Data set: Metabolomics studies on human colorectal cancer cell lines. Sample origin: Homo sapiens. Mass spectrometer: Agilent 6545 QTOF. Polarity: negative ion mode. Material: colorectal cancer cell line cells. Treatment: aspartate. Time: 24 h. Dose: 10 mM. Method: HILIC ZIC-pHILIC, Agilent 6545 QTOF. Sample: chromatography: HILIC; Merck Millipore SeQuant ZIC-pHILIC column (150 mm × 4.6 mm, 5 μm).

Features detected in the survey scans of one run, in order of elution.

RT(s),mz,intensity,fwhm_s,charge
1354,272.901,2.7e3,14,-
1354,312.899,2.5e3,32,-
1355,223.170,2.8e3,104,-
1356,120.053,5.4e3,37,-
1356,122.968,5.4e3,152,-
1356,281.108,3.5e3,52,-
1356,394.998,2.6e3,5,-
1356,288.970,7.4e3,161,-
1356,366.927,4.2e3,136,-
1356,263.096,4.0e3,51,-
1357,96.989,5.5e3,3,-
1357,197.975,2.5e3,91,-
1358,122.983,2.8e3,158,-
1358,302.051,3.9e3,14,-
1358,494.995,2.8e3,5,-
1358,337.926,2.8e3,13,-
1360,418.099,3.5e3,8,-
1360,272.904,2.5e3,11,-
1360,320.062,5.9e3,16,1
1360,320.083,3.8e3,12,-
1361,189.032,3.8e3,154,-
1362,326.051,3.0e3,28,-
1362,281.004,2.5e3,3,-
1363,310.876,2.7e3,22,-
1364,326.031,5.0e3,49,1
1364,188.035,5.0e3,133,-
1364,228.931,3.3e3,112,-
1364,233.020,4.4e3,114,-
1364,370.868,3.3e3,60,-
1364,233.039,2.5e3,39,-
1365,394.998,2.9e3,5,-
1366,156.960,5.3e3,6,-
1367,210.990,3.1e3,108,-
1367,807.990,2.8e3,554,-
1367,302.927,2.5e3,21,-
1368,237.142,4.6e3,45,-
1369,173.973,1.2e4,175,-
1369,391.908,4.1e3,99,-
1369,560.901,3.0e3,7,-
1369,293.911,2.5e3,66,-
1369,336.919,2.4e3,59,-
1369,78.968,5.6e3,204,-
1369,435.106,3.1e3,11,-
1370,310.923,4.8e3,7,-
1371,139.013,2.7e3,7,-
1371,238.996,2.4e3,114,-
1374,394.998,2.7e3,10,-
1374,137.951,2.4e3,73,-
1375,337.903,5.2e3,9,-
1375,138.941,4.3e3,71,-
1375,337.926,2.9e3,9,-
1375,336.897,4.5e3,195,-
1375,133.014,2.9e3,110,-
1376,310.923,5.2e3,4,-
1377,294.899,4.1e3,124,-
1377,239.158,2.8e3,31,-
1377,435.105,2.7e3,4,-
1379,314.929,2.4e3,62,-
1379,560.900,2.6e3,11,-
1381,234.940,4.2e3,6,-
1381,274.881,3.2e3,67,-
1382,418.098,3.7e3,10,-
1383,234.924,8.0e3,45,-
1383,313.951,5.0e3,108,-
1383,311.901,2.6e3,63,-
1383,96.978,8.4e3,7,-
1383,272.901,3.3e3,23,-
1383,147.029,2.9e3,117,-
1385,352.098,7.1e3,22,-
1385,233.942,5.8e3,87,-
1385,258.940,4.8e3,219,-
1386,313.930,1.0e4,149,-
1386,310.923,5.4e3,7,1
1386,603.988,2.5e3,10,-
1387,292.911,1.0e4,139,-
1387,137.936,4.2e3,76,-
1387,416.112,2.5e3,7,-
1387,96.990,5.1e3,7,-
1388,78.977,3.3e3,52,-
1388,311.169,2.9e3,37,-
1388,281.001,2.8e3,26,-
1389,274.884,2.5e3,7,-
1390,293.891,4.7e3,124,-
1392,435.106,3.5e3,21,-
1392,416.112,2.7e3,15,-
1393,370.868,3.5e3,83,-
1393,257.925,2.8e3,22,-
1394,239.158,2.8e3,60,-
1394,314.928,2.5e3,56,-
1396,329.092,3.1e3,128,-
1396,281.002,2.7e3,11,-
1396,394.998,2.6e3,6,-
1399,233.924,1.0e4,156,-
1399,234.921,7.7e3,7,1
1399,234.941,4.4e3,17,-
1400,352.097,5.7e3,10,-
1400,242.980,2.8e3,161,-
1401,326.032,4.7e3,32,-
1401,267.160,2.6e3,97,-
1403,155.962,6.9e3,174,-
